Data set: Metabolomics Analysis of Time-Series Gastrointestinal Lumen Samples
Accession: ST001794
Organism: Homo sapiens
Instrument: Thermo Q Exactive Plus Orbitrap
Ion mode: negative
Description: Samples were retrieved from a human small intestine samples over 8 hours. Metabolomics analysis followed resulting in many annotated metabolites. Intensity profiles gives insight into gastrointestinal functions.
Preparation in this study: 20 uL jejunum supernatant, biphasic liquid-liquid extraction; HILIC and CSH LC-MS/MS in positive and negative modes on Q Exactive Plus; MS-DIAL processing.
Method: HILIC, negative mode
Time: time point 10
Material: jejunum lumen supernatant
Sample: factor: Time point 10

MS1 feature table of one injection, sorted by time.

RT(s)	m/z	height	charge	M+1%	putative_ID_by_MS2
3	91.0020	8.5e5	-	-
12	91.0020	8.4e5	-	-
18	115.9190	1.1e6	-	-
23	100.9319	1.8e6	-	-
25	115.9190	1.1e6	-	-
26	91.0020	8.9e5	-	-
32	100.9320	1.7e6	-	-
34	115.9190	1.1e6	-	-
38	115.9190	1.1e6	-	-
40	100.9319	1.8e6	-	-
50	115.9190	1.1e6	-	-
53	245.0113	1.8e6	1	10	C9H9O6S-
54	273.0063	5.5e6	1	10
55	258.9906	2.6e6	1	9	C9H7O7S-
55	301.0010	8.6e5	1	9	C11H9O8S-
55	257.0113	2.0e6	1	12	C10H9O6S-
56	115.9190	8.0e5	-	-
56	339.0164	8.1e5	1	15
57	423.0010	2.1e6	1	20	C17H11O11S-
58	242.9956	5.0e6	1	10
58	273.0063	2.4e6	1	11	C10H9O7S-
58	230.0115	1.0e6	1	9
58	244.9748	1.9e6	1	9
59	246.9905	1.3e6	1	9	C8H7O7S-
59	307.0268	8.1e5	1	13	C14H11O6S-
59	204.9797	5.5e6	1	6	C6H5O6S-
59	203.0005	1.5e6	1	7	C7H7O5S-
59	315.0167	1.5e6	1	14	C12H11O8S-
59	421.0582	1.0e6	1	21	C19H17O9S-
60	188.9847	1.1e7	1	6	C6H5O5S-
61	191.0004	1.2e6	1	7
62	206.9954	8.4e5	1	6	C6H7O6S-
62	230.9955	1.2e7	1	8
62	270.9906	7.4e6	1	11
62	283.0268	4.6e6	1	13	C12H11O6S-
62	244.9749	1.2e6	1	9
62	216.9798	7.1e5	-	-
62	459.0947	5.1e6	1	21	C19H23O11S-
62	378.0999	4.4e6	1	19	C18H20NO6S-
62	340.0844	2.0e6	1	16	C15H18NO6S-
62	327.2315	1.8e6	1	24
62	298.9853	1.0e6	1	13	C11H7O8S-
62	218.9954	7.9e5	1	6
63	303.2316	2.6e6	1	19
63	583.2542	1.8e6	1	37
63	231.9303	1.7e6	-	-
63	287.0218	1.5e6	1	13	C11H11O7S-
63	281.2473	1.1e6	1	20
63	61.9867	8.1e5	-	-
63	245.0112	3.0e6	1	9	C9H9O6S-
63	256.9750	1.6e6	1	9	C9H5O7S-
63	377.0684	1.6e6	1	20	C18H17O7S-
63	295.0268	1.2e6	1	14
63	356.1158	9.2e5	-	-
64	391.2605	1.5e6	1	22
64	352.0845	8.4e6	1	18	C16H18NO6S-
64	242.9956	1.9e6	1	10
65	187.0055	1.9e6	1	7
65	206.9954	7.3e5	-	-	C6H7O6S-
66	423.0739	9.1e5	1	22	C19H19O9S-
66	148.0751	5.9e6	1	10
66	172.9898	3.1e6	1	7	C6H6O4S [M-H]-
67	329.1127	2.4e7	1	18
67	313.1180	2.2e7	1	18
67	201.0654	2.8e6	1	11
67	365.0893	1.8e6	1	19
67	136.0750	1.2e6	1	8
67	150.0543	9.2e5	1	9
67	127.0383	9.1e5	1	5
67	202.0733	7.8e5	1	11
68	126.9033	1.8e6	-	-
68	265.1467	1.8e6	1	11
68	244.9749	1.2e6	1	7	C8H5O7S-
68	230.9955	9.0e5	1	8	C8H7O6S-
69	157.8993	3.1e6	1	1
69	178.8788	2.1e6	1	2
69	199.8797	8.9e5	-	-
69	465.3023	1.5e6	1	30
70	121.0278	3.1e6	1	8
71	277.0011	1.5e6	1	9
71	190.9640	8.0e5	-	-
71	317.0321	7.4e6	1	13	C12H13O8S-
71	203.0005	7.9e5	1	9	C7H7O5S-
71	203.9957	7.9e5	-	-	C6H6NO5S-
72	270.9907	1.4e6	1	11
72	135.0434	1.3e6	1	11
73	364.9956	1.8e6	1	16
73	192.9797	8.6e6	1	5
73	339.2637	1.3e6	1	17
74	222.9904	9.3e5	1	7	C6H7O7S-
75	242.0116	1.2e6	1	9
76	193.0491	2.0e6	1	11
76	285.0062	7.6e5	1	12	C11H9O7S-
76	246.9905	1.5e6	1	9	C8H7O7S-
76	99.0435	1.5e6	1	5
76	115.9190	7.8e5	-	-
77	233.0112	4.1e6	1	8	C8H9O6S-
78	122.0230	1.5e6	1	6
79	299.8738	2.4e6	-	-
79	254.8161	1.4e6	-	-
80	126.9032	8.1e7	-	-
80	271.8427	4.3e6	-	-
80	380.7123	2.5e6	-	-
80	316.7376	2.4e6	-	-
80	252.0009	2.1e6	2	22
80	327.9050	1.9e6	-	-
80	226.8289	1.9e6	-	-
80	318.7358	1.0e6	-	-
80	385.1309	9.5e5	1	19	C18H25O7S-
80	91.0020	9.4e5	-	-
80	173.9850	8.4e6	1	5
81	415.0321	3.4e7	1	19
81	224.0373	1.3e6	1	13	C10H10NO3S-
81	254.9804	2.1e6	1	7	C6H7O9S-
81	204.9797	9.4e5	1	7	C6H5O6S-
82	325.1828	3.1e6	1	19
82	68.9941	1.4e6	-	-
83	112.9838	1.3e7	1	2
83	246.0064	1.1e7	1	8	C8H8NO6S-
83	311.1673	4.4e6	1	19
83	188.0007	3.1e6	1	6	C6H6NO4S-
83	227.0547	2.3e6	1	12	C10H11O6-
83	367.1567	2.2e6	1	21
83	127.0383	1.2e6	1	7
83	417.0842	7.9e5	1	18
84	100.9319	2.2e6	-	-
84	297.1515	2.1e6	1	18
84	415.0322	2.3e7	1	19
84	239.9959	2.5e6	1	9
85	244.0034	1.1e7	2	20
85	245.0007	8.3e5	2	24
85	242.1749	4.1e6	1	14	C13H24NO3-
85	506.0410	1.6e6	1	21
85	409.0581	9.1e5	1	19
85	489.0146	8.8e5	1	21
86	403.0323	1.3e6	1	16
86	275.9993	1.0e6	1	9	C9H10NO5S2-
86	368.0793	7.4e5	1	16
86	185.0440	1.6e6	1	8	C8H9O5-
86	321.0271	1.0e6	1	12
86	369.1724	7.8e5	1	22
86	241.9752	7.3e5	1	10
87	333.0271	2.6e6	1	13	C12H13O9S-
87	195.0283	2.0e6	1	9	C9H7O5-
87	429.0476	4.8e6	1	19	C17H17O11S-
87	157.0489	1.3e6	1	7
88	91.0020	8.9e5	-	-
88	192.9797	1.5e6	1	5	C5H5O6S-
88	228.1592	8.1e5	1	14	C12H22NO3-
89	259.0088	4.3e6	2	23
89	393.0634	1.2e6	1	20	C18H17O8S-
89	236.0059	1.0e6	2	24
89	290.1021	8.9e5	1	17	C15H16NO5-
90	187.0960	6.9e6	1	10	Azelaic acid, C9H16O4 [M-H]-
90	230.0114	2.3e8	1	8	C8H9NO5S [M-H]-
90	461.0311	7.5e6	-	-	C16H17N2O10S2-
90	429.0477	7.0e6	1	20	C17H17O11S-
90	150.0541	4.6e6	-	-
90	258.0065	4.4e6	-	-
90	447.0584	2.7e6	1	20	C17H19O12S-
90	309.9684	2.5e6	-	-	C8H8NO8S2-
90	455.2455	1.6e6	-	-
90	427.1777	1.0e6	1	27
90	79.9557	7.4e5	-	-
90	251.0112	2.8e7	2	21
90	503.0304	4.5e6	1	21	C19H19O12S2-
90	423.0738	2.4e6	1	21	C19H19O9S-
90	252.0082	2.3e6	2	22
90	499.3080	2.1e6	1	30
90	185.0803	1.5e6	1	11
90	138.0543	8.4e5	-	-
91	260.0222	1.4e7	1	9	C9H10NO6S-
91	377.0684	6.5e6	-	-	C18H17O7S-
91	228.0085	5.2e6	2	20
91	266.0166	9.7e5	-	-
91	153.0540	8.8e5	-	-
91	329.1128	8.1e5	-	-
91	300.1387	7.2e5	2	41
91	186.1120	3.5e6	1	9
91	413.1623	1.7e6	1	21
91	551.3028	1.2e6	1	31
91	515.3028	8.7e5	1	31
92	255.1127	7.4e5	1	13	C15H15N2O2-
92	231.9303	7.6e5	-	-
96	261.0063	9.9e5	1	9
96	115.9190	9.2e5	-	-
97	100.9319	2.1e6	-	-
97	179.0559	2.1e6	1	7	C7H7N4O2-
97	335.0759	1.3e6	1	18	C16H15O8-
99	129.0176	3.3e6	-	-
100	258.9906	1.7e7	1	9	C9H7O7S-
100	130.0209	7.7e5	-	-
101	85.0278	7.0e6	1	5
101	244.0034	1.0e6	2	20
101	91.0020	9.3e5	-	-
102	129.0176	5.0e7	1	6
102	85.0278	1.3e7	1	5
103	251.0113	7.5e6	2	22
103	100.9319	9.5e5	-	-
103	230.0115	2.5e7	1	8	C8H9NO5S [M-H]-
103	91.0020	1.0e6	-	-
103	503.0304	8.7e5	1	23	C19H19O12S2-
106	129.0176	5.2e7	1	5
106	85.0278	1.3e7	1	5
107	91.0020	9.3e5	-	-
108	115.0020	1.2e7	1	5
108	71.0122	2.3e6	1	4
108	377.0685	1.5e6	1	19	C18H17O7S-
108	228.0084	1.1e6	2	20
108	287.0219	7.9e5	-	-
109	71.0122	2.2e6	-	-
111	260.0223	2.4e6	1	9	C9H10NO6S-
111	335.0759	1.5e6	1	17	C16H15O8-
112	100.9319	1.7e6	-	-
114	115.9190	7.2e5	-	-
114	100.9319	2.0e6	-	-
114	103.0384	4.6e6	-	-
116	103.0384	6.2e6	1	4
116	115.9190	7.0e5	-	-
116	273.0064	6.1e6	1	11	C10H9O7S-
118	115.9190	7.4e5	-	-
120	173.0439	1.1e6	1	8	C7H9O5-
121	219.0496	1.3e7	1	9
121	209.0208	2.8e6	1	8
122	209.0666	8.7e5	1	9	C8H9N4O3-
122	100.9319	2.4e6	-	-
123	115.9190	7.7e5	-	-
124	227.9959	1.2e6	1	8	C8H6NO5S-
124	271.1653	9.2e5	1	14
125	179.0334	2.2e6	-	-
127	171.0283	1.9e6	1	8	C7H7O5-
127	115.9190	8.9e5	-	-
128	131.0333	1.7e6	1	6
129	432.3101	1.9e6	1	29
130	61.9867	1.7e6	-	-
131	61.9867	9.1e6	-	-
132	495.3058	8.2e5	1	29
133	61.9867	1.8e7	-	-
133	251.0113	3.6e6	2	21
133	145.0489	1.0e6	1	7	C6H9O4-
133	258.0192	9.0e5	-	-
134	100.9319	1.8e6	-	-
134	61.9867	2.4e7	1	0
135	61.9868	2.4e7	-	-
136	61.9867	2.4e7	-	-
136	243.8981	7.1e5	-	-
137	61.9867	2.5e7	-	-
137	61.9867	2.4e7	-	-
139	225.0616	8.6e6	1	9	C8H9N4O4-
140	100.9319	1.9e6	-	-
140	161.0439	1.5e6	1	7
141	100.9319	2.0e6	-	-
142	100.9320	1.9e6	-	-
142	115.9190	7.5e5	-	-
143	89.0228	7.2e5	-	-
144	100.9320	2.1e6	-	-
144	219.0497	3.2e6	1	9
146	115.9190	9.6e5	-	-
147	115.9190	9.2e5	-	-
150	161.0439	1.1e7	1	7
150	207.0497	1.7e6	1	9	C7H11O7-
150	197.0208	8.0e5	1	7
151	131.0333	8.7e5	1	6
151	100.9320	2.4e6	-	-
153	199.0597	5.9e6	1	10
153	432.3101	1.6e6	1	28
156	115.9190	8.4e5	-	-
156	206.0809	7.2e5	1	13	N-acetylphenylalanine, C11H13NO3 [M-H]-
158	219.0496	7.5e6	1	8
158	100.9320	2.3e6	-	-
158	115.9190	8.4e5	-	-
158	209.0209	1.3e6	1	9
162	166.0494	7.6e5	1	9
162	115.9190	8.8e5	-	-
163	100.9320	2.1e6	-	-
164	115.9190	9.3e5	-	-
165	100.9320	1.9e6	-	-
167	193.0492	1.1e6	-	-	C10H9O4-
169	131.0333	1.7e6	-	-
169	115.9190	9.0e5	-	-
171	219.0497	1.3e6	1	9
171	115.9190	8.5e5	-	-
171	100.9320	2.1e6	-	-
171	113.0227	1.1e6	-	-
173	113.0227	3.4e6	-	-
173	100.9320	2.9e6	-	-
175	131.0333	6.4e6	1	5
175	113.0227	4.5e6	1	6
175	157.0126	1.7e6	1	7
175	144.9218	7.2e5	-	-
175	515.3028	3.6e6	1	30
175	100.9319	3.1e6	-	-
176	191.0717	2.2e7	1	6
176	190.0754	5.3e6	1	2
176	230.0114	1.2e6	1	10	C8H8NO5S-
176	251.0114	1.2e6	2	25
176	130.0493	1.1e6	1	5
176	89.0228	1.0e6	1	2
176	258.0192	1.3e7	2	25
176	199.0597	1.3e6	1	11
176	259.0160	1.0e6	2	25
177	61.9868	1.5e6	-	-
177	231.9304	1.5e6	-	-
177	116.9268	1.1e6	-	-
177	91.0020	8.8e5	-	-
177	266.0167	7.0e5	2	21
177	100.9319	3.0e6	-	-
177	568.2930	1.8e6	1	30
177	208.0601	1.3e6	1	11	C10H10NO4-
177	229.5139	9.1e5	-	-
180	100.9319	2.8e6	-	-
180	124.0387	1.2e6	-	-
180	115.9190	9.1e5	-	-
180	349.1180	7.5e5	1	22
182	115.9190	9.9e5	-	-
182	100.9320	2.6e6	-	-
182	124.0387	2.3e6	-	-
183	186.0393	8.5e5	1	8
183	115.9190	8.9e5	-	-
183	133.9900	9.7e5	1	3
186	115.9190	9.2e5	-	-
186	100.9320	2.4e6	-	-
186	133.9901	8.6e5	-	-
187	178.0494	5.2e6	1	10
190	100.9320	2.2e6	-	-
190	115.9190	8.9e5	-	-
190	100.9320	2.1e6	-	-
193	100.9320	2.0e6	-	-
193	115.9190	1.1e6	-	-
194	100.9320	2.1e6	-	-
196	100.9320	1.9e6	-	-
196	115.9190	9.8e5	-	-
203	196.0461	4.3e6	-	-
204	145.0126	2.1e6	-	-
204	115.9190	9.7e5	-	-
205	100.9320	2.0e6	-	-
207	100.9320	2.0e6	-	-
207	115.9190	1.1e6	-	-
209	129.0176	9.6e5	1	6
210	100.9319	2.1e6	-	-
210	309.0815	1.8e6	-	-	C11H17O10-
211	115.9190	9.3e5	-	-
212	323.0970	1.8e6	1	15	C12H19O10-
214	100.9319	2.1e6	-	-
214	115.9190	8.1e5	-	-
215	100.9319	2.4e6	-	-
216	515.3027	9.5e5	1	30
217	100.9319	2.6e6	-	-
217	253.0917	1.1e7	1	10
217	243.0629	2.0e6	1	9
219	115.9190	8.8e5	-	-
222	115.9190	1.0e6	-	-
223	100.9320	2.1e6	-	-
224	133.0489	1.4e6	-	-	C5H9O4-
226	133.0489	2.0e6	1	5	C5H9O4-
226	115.9190	9.2e5	-	-
228	91.0020	8.7e5	-	-
229	100.9319	1.8e6	-	-
229	115.9190	9.6e5	-	-
230	100.9319	1.6e6	-	-
230	446.2893	1.0e7	1	28	C26H40NO5-
231	115.9190	9.1e5	-	-
232	100.9320	1.8e6	-	-
233	115.9190	1.0e6	-	-
234	100.9320	2.0e6	-	-
235	100.9320	2.1e6	-	-
235	225.0868	1.5e6	-	-	C10H13N2O4-
236	115.9190	1.2e6	-	-
238	100.9320	2.2e6	-	-
240	100.9320	2.2e6	-	-
242	115.9190	1.3e6	-	-
243	100.9320	2.1e6	-	-
243	117.0176	8.4e5	-	-
243	115.9191	1.2e6	-	-
243	117.0176	1.6e6	-	-
244	117.0176	2.5e6	-	-
245	117.0176	3.7e6	-	-
246	100.9320	2.3e6	-	-
247	117.0177	4.2e6	1	4
248	238.0821	1.6e6	1	11	C10H12N3O4-
249	115.9191	1.1e6	-	-
250	100.9320	2.1e6	-	-
253	115.9190	1.1e6	-	-
256	115.9191	9.6e5	-	-
257	91.0020	8.7e5	-	-
257	100.9320	1.9e6	-	-
259	89.0228	8.1e5	-	-
259	115.9190	8.9e5	-	-
260	100.9320	1.8e6	-	-
260	89.0228	7.9e5	-	-
261	482.2927	5.8e6	1	30
262	89.0228	8.4e5	-	-
263	89.0228	7.9e5	-	-
264	115.9190	7.0e5	-	-
268	115.9190	7.2e5	-	-
268	100.9320	1.5e6	-	-
269	89.0228	8.4e5	-	-
269	391.1107	9.5e5	1	15
270	195.0509	1.3e7	1	8	C7H7N4O3-
271	448.3051	6.7e6	1	28	C26H42NO5-
